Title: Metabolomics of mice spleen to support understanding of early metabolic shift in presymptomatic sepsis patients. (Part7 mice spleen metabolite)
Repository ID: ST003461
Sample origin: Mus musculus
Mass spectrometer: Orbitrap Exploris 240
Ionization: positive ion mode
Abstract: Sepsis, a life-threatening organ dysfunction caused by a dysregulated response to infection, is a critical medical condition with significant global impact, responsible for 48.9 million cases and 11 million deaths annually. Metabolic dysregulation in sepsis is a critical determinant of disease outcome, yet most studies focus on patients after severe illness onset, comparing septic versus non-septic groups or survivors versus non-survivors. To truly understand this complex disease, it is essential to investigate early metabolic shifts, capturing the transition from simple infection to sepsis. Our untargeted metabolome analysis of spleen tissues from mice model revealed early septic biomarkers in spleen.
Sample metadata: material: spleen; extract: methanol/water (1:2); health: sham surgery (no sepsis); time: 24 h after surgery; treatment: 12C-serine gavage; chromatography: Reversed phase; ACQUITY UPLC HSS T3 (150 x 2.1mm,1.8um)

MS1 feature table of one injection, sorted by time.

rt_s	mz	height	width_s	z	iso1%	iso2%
459	141.102	1.7e5	9	-	-	-
460	820.253	1.4e6	3	-	-	-
460	819.852	1.3e6	3	-	-	-
460	205.143	1.3e6	3	-	-	-
460	820.454	9.7e5	3	-	-	-
460	819.652	8.3e5	3	1	58	-
460	241.141	7.6e5	3	-	-	-
460	187.133	4.6e5	3	-	-	-
460	169.122	3.6e5	19	-	-	-
460	271.190	2.7e5	6	-	-	-
460	173.117	2.5e5	10	-	-	-
460	311.183	2.3e5	5	-	-	-
460	137.096	2.3e5	5	-	-	-
460	251.200	1.7e5	5	-	-	-
460	257.222	1.2e6	3	-	-	-
460	144.138	7.2e5	3	-	-	-
460	315.134	6.8e5	3	-	-	-
460	337.116	6.3e5	3	-	-	-
460	186.149	6.2e5	4	-	-	-
460	256.191	2.6e5	4	-	-	-
460	240.196	2.3e5	4	-	-	-
460	382.837	2.1e5	12	-	-	-
460	101.096	1.6e5	11	-	-	-
461	163.075	8.0e5	3	-	-	-
461	384.296	3.4e5	4	-	-	-
461	201.148	3.0e5	7	-	-	-
461	367.269	2.6e5	3	-	-	-
461	536.406	2.1e5	3	-	-	-
461	239.164	1.9e5	10	-	-	-
461	392.228	1.6e5	3	-	-	-
461	436.254	2.0e5	3	-	-	-
461	117.091	1.6e5	3	-	-	-
461	153.127	1.6e5	3	-	-	-
462	259.238	1.7e6	3	-	-	-
462	123.117	2.3e5	14	-	-	-
462	194.116	1.7e5	9	-	-	-
463	217.122	5.2e5	3	-	-	-
463	200.165	4.0e5	4	-	-	-
463	198.185	3.5e5	3	-	-	-
463	249.185	2.6e5	7	-	-	-
463	235.169	2.5e5	6	-	-	-
463	327.008	2.3e5	12	-	-	-
463	682.290	2.3e5	9	-	-	-
463	267.195	4.4e5	5	-	-	-
463	299.062	4.3e5	4	-	-	-
464	495.224	1.4e6	3	-	-	-
464	378.212	1.3e6	3	-	-	-
464	794.768	5.7e5	5	-	-	-
465	304.175	4.9e5	4	-	-	-
465	246.222	4.6e5	4	-	-	-
465	199.180	4.0e5	5	-	-	-
465	97.101	3.8e5	3	-	-	-
465	149.023	1.6e6	4	-	-	-
465	202.078	1.4e6	15	-	-	-
465	177.055	1.4e6	3	-	-	-
465	243.195	1.4e6	4	-	-	-
465	298.178	1.4e6	4	-	-	-
465	107.049	1.3e6	2	-	-	-
465	242.211	1.0e6	3	-	-	-
465	227.212	8.0e5	3	-	-	-
465	95.085	6.5e5	5	-	-	-
465	838.619	5.6e5	3	-	-	-
465	203.086	3.7e5	7	-	-	-
465	151.148	3.6e5	5	-	-	-
465	139.112	2.4e5	15	-	-	-
465	115.075	2.1e5	14	-	-	-
466	821.440	9.4e5	4	-	-	-
466	109.101	8.7e5	4	-	-	-
466	821.593	7.9e5	5	-	-	-
466	762.909	6.7e5	5	-	-	-
466	763.053	6.6e5	3	-	-	-
467	821.670	5.6e5	3	-	-	-
467	255.158	4.9e5	7	-	-	-
467	821.747	4.9e5	3	-	-	-
467	890.056	4.2e5	3	-	-	-
467	123.080	2.8e5	26	-	-	-
467	241.178	3.8e5	3	-	-	-
467	763.196	2.8e5	4	-	-	-
468	346.222	9.1e5	3	-	-	-
468	217.143	4.0e5	3	-	-	-
468	195.138	3.5e5	11	-	-	-
469	191.164	3.9e5	3	-	-	-
469	448.218	1.7e6	3	-	-	-
469	224.062	1.4e6	3	-	-	-
469	225.060	1.2e6	3	-	-	-
469	183.138	3.0e5	8	-	-	-
470	237.157	7.7e5	3	-	-	-
470	240.196	5.1e5	3	-	-	-
470	241.141	3.8e5	3	-	-	-
470	215.164	3.7e5	6	-	-	-
470	201.149	3.0e5	3	-	-	-
470	219.138	2.1e5	5	-	-	-
470	226.951	1.9e5	60	-	-	-
471	265.104	9.7e5	3	-	-	-
471	170.154	7.7e5	3	-	-	-
471	308.170	5.9e5	4	-	-	-
471	237.146	4.7e5	4	-	-	-
471	100.076	2.8e5	5	-	-	-
471	185.154	2.7e5	5	-	-	-
471	137.132	2.6e5	3	-	-	-
